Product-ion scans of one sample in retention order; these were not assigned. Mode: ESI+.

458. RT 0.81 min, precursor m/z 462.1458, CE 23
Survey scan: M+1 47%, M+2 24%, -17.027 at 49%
202.0657	100
230.2509	77
310.3300	70
209.1380	66
87.0441	66
281.7116	63
298.0017	63
425.0517	62
334.9575	62
140.9666	61
210.7595	60
55.0395	60
64.0500	56

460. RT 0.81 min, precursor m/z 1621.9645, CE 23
1621.9559	100
202.0887	22
992.4712	16
742.5834	14
542.8421	13
594.1489	13
780.7288	13
318.4374	12
206.9618	12
169.1023	11
312.9715	11

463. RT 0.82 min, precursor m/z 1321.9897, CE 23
1321.9829	100
708.8627	19
853.6680	17
470.0971	17
147.1800	17
489.4094	16
488.1817	16
368.4328	15

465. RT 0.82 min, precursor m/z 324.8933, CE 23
59.7422	100
57.4706	94
207.7357	89
64.7261	83
78.7076	81
147.1974	80
61.2152	78
156.7315	76
118.5665	73

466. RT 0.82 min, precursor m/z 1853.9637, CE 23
834.8065	100
756.8338	97
1748.3486	92
155.3126	88
581.7413	86
278.1266	81
198.4515	80
185.3229	75

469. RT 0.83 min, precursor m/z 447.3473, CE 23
427.1193	100
51.0443	88
406.3216	87
51.9415	85
60.9648	83
114.8882	79
230.0068	77
82.0023	77

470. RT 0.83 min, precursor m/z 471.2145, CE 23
471.2147	100
97.8947	29
63.0563	28
71.9072	28
223.2504	27
86.0709	26
182.1655	25
252.2765	23

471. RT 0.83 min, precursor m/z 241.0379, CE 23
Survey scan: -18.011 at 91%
166.3834	100
185.8132	87

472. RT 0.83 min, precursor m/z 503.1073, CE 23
299.0618	100
415.0370	85
281.0517	36
167.0555	33
149.0447	31
359.0288	22
430.7785	21
68.0407	20
125.0370	18

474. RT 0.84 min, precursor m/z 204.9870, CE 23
204.9869	100
88.9781	18
81.9813	11
141.0003	10
181.0556	10

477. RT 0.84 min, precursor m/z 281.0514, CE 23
281.0522	100
243.1932	35
82.0429	33
166.0059	33
88.9782	32
214.8331	31
114.0420	28

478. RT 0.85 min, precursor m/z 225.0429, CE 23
225.0428	100
119.8419	20
124.1302	17

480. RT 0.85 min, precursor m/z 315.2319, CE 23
203.0851	100
98.1365	21
70.0819	20
248.8211	19
212.2298	18
188.0067	18
186.2195	16

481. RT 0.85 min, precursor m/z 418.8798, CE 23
377.4336	100
352.6953	91
282.9027	83
62.9749	81
382.1076	79
401.4293	77
60.9023	76
250.1552	75
288.2595	74
271.8742	74

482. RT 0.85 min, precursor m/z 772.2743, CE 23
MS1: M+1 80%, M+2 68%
457.3004	100
611.4079	92
96.8901	88
330.8989	85
720.2100	83
497.0523	82
333.3330	80
355.1978	80
248.8121	75
142.9943	73
92.0877	71
188.0702	69
93.9845	66

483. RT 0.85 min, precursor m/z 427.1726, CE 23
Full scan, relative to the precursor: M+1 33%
427.1729	100
54.0683	17
219.5477	17
391.0278	16
108.2003	16
99.2023	15
110.2615	15
89.4267	15
382.5028	15
101.3225	14
118.2377	14
88.7152	14
159.5564	14
126.2570	13

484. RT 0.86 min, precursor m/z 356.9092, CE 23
287.0067	100
71.0326	89

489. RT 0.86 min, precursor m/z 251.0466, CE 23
251.0464	100
135.0804	21
98.9836	13
225.0454	12

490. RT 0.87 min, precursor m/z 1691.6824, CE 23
393.2464	100
1450.6875	98
238.1766	98
1289.7142	97
174.2627	97
165.4235	92
183.1563	90
778.8359	88
555.0018	81
202.2787	79

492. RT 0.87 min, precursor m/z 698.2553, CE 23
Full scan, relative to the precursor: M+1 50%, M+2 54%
295.1034	100
239.0953	99
369.1218	90
221.0847	55
266.0213	39
391.0569	36
218.2625	36
465.8966	32
205.2353	32
282.0526	31
199.8876	31
575.7964	31

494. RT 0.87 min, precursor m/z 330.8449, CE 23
157.1555	100
122.8844	98
103.1090	98
57.9553	92
106.0947	90
130.1575	90

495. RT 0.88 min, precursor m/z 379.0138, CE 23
149.3452	100
151.0066	98
91.8812	96
251.3970	95
67.4872	88
55.6589	87
54.2086	87
69.5528	87
261.4114	86
188.2581	82
51.8183	81
77.2351	78
150.7831	77

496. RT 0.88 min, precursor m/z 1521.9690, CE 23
1521.9625	100
564.4337	14
1370.2736	13
228.5325	12
861.1530	12
332.5882	12
1250.5780	12
546.5447	12
299.6010	11
182.6414	11
232.5288	10

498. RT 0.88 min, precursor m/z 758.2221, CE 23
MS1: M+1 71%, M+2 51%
299.0616	100
429.0880	58
503.1068	52
359.0285	38
355.0693	37
415.0365	36
281.0512	23
239.0948	16
221.0850	13
341.0189	12
149.0450	11
225.0433	8
295.1030	7
167.0557	7
223.0635	4
555.9484	4
103.0193	3

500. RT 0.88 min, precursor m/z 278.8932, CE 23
277.1266	100
132.1400	95
267.9083	90

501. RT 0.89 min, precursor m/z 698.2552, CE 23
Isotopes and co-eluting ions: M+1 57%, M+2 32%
643.8872	100
197.8292	90
93.8570	80
150.0438	79
228.0716	75

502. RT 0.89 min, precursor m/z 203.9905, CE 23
203.9905	100
88.9782	15
65.0363	11
152.1305	10
70.9886	10

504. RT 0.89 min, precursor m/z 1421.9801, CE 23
1421.9775	100
440.2023	12
626.4240	12
1017.0624	11
274.7198	11
197.7942	10
563.1835	10
482.9047	10
186.2230	9

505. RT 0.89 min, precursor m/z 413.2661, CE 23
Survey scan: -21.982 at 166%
413.2644	100
305.3320	16
240.9585	14
245.0297	14

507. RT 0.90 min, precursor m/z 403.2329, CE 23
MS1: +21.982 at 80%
205.0236	100
190.9944	73
389.0240	62
181.2003	56
79.0820	55

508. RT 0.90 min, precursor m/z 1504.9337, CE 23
202.0885	100
386.0469	64
677.9581	58
218.5423	54
360.7807	54
155.5334	51

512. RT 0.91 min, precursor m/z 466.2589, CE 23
146.1040	100
295.9882	92
59.9474	90
376.8394	90
196.9906	90
189.8074	88
252.9098	88
221.0479	87
405.8549	82

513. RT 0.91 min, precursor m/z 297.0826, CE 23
260.7643	100
83.0199	97
89.8701	97
191.9919	94
161.1021	90
53.0065	90
73.0297	86

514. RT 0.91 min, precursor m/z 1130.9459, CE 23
178.1701	100
552.8894	91
499.2487	89
1100.3909	86
203.2584	81
818.9050	74

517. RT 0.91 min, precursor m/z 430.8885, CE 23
360.0306	100
361.0256	83
104.0686	67
350.0627	60
256.7610	58
182.0409	58
104.1266	53

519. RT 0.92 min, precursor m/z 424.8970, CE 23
118.0139	100
97.9553	97
258.1711	95
121.9989	92
217.7888	92
97.9932	75

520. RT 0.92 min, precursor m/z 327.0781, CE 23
327.0778	100
69.9770	34
136.8873	31
229.0035	31
243.0629	31
77.0644	30
80.9621	30
309.1279	30
181.8377	30
159.0037	29

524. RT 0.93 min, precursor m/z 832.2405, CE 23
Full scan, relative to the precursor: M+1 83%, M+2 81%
355.0700	100
299.0623	31
239.0959	24
221.0850	16
415.0381	15
429.0906	15
281.0526	14
489.0552	10
652.3217	10
767.5776	8
727.4846	8
369.1221	8
166.0876	8
476.4143	7
358.2473	7
252.0191	7
503.1081	7
492.0797	7
285.7635	7
273.9721	7

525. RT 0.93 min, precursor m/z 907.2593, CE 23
429.0894	100
369.7737	91
365.3040	84
637.0947	83
107.0809	82
162.0918	77
837.7191	76
471.4646	71
116.0097	70

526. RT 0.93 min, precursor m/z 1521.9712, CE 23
1048.3258	100
1215.8209	99
303.9640	97
178.8802	93
477.0322	93
255.2025	90
312.8388	83

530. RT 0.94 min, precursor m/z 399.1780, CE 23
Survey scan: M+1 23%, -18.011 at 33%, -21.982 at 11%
399.1776	100
88.9781	4
189.2379	3
288.3218	3
210.8390	3
66.9535	3
96.0721	3
64.0672	3
177.0060	2
110.1421	2

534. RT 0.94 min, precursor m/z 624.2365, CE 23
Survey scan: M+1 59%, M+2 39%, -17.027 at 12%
221.0844	100
176.9534	88
257.7767	86
369.1245	84
77.9863	84
239.0955	80
377.7232	79
504.2072	73
134.0919	73
189.9766	68

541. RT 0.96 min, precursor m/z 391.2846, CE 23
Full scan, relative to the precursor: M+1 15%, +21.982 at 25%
89.9231	100
183.8836	87
74.0256	84
122.1226	83
89.9264	79
354.3592	76

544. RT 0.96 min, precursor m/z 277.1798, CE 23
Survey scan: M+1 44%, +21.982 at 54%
277.1797	100
88.9782	9
235.1686	7
258.9614	6

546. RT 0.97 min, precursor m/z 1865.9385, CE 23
1470.3066	100
504.9239	88
1344.1240	88
606.9849	79
513.2853	78
780.7177	75

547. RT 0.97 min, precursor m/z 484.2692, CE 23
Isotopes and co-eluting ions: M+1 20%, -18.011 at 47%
484.2755	100
110.9893	64
263.2618	58
387.4249	56
378.7578	54
87.9270	53
324.1164	53
394.6884	49
360.1015	47
68.0815	46

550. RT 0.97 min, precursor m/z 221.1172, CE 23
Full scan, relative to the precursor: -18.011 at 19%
221.1174	100
90.9767	24
88.0929	5
183.7878	5

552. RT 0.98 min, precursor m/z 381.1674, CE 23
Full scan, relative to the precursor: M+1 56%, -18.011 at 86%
381.1676	100
306.3839	8
128.5889	7
293.6500	7
98.2044	7
121.4103	7
313.4386	7
50.8898	6
64.0250	6
82.2240	6
95.2123	6
141.8574	6
173.7232	6
83.6353	6

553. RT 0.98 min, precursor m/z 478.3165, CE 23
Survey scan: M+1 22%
225.8816	100
165.0392	96
440.9793	94
175.9354	93
149.8838	82

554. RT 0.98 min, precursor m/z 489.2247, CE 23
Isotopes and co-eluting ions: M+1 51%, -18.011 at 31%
489.2249	100
176.0401	7
307.2048	7
85.8785	6
422.3126	6
134.1791	6
197.1805	6
53.9915	6

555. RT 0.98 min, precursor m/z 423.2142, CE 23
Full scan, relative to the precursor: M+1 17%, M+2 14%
423.2133	100
90.0572	8
348.2620	7
66.8947	7
79.8883	7
381.8298	7

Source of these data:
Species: Homo sapiens
Mass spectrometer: Thermo Orbitrap Exploris 240
Treatment: mock infection
Time: 48 hours post infection
Strain: HFF-hTERT fibroblasts
Material: cultured fibroblast cells
Sample: infection status: Uninfected; sample source: Primary human fibroblast cells (HFF)
Study: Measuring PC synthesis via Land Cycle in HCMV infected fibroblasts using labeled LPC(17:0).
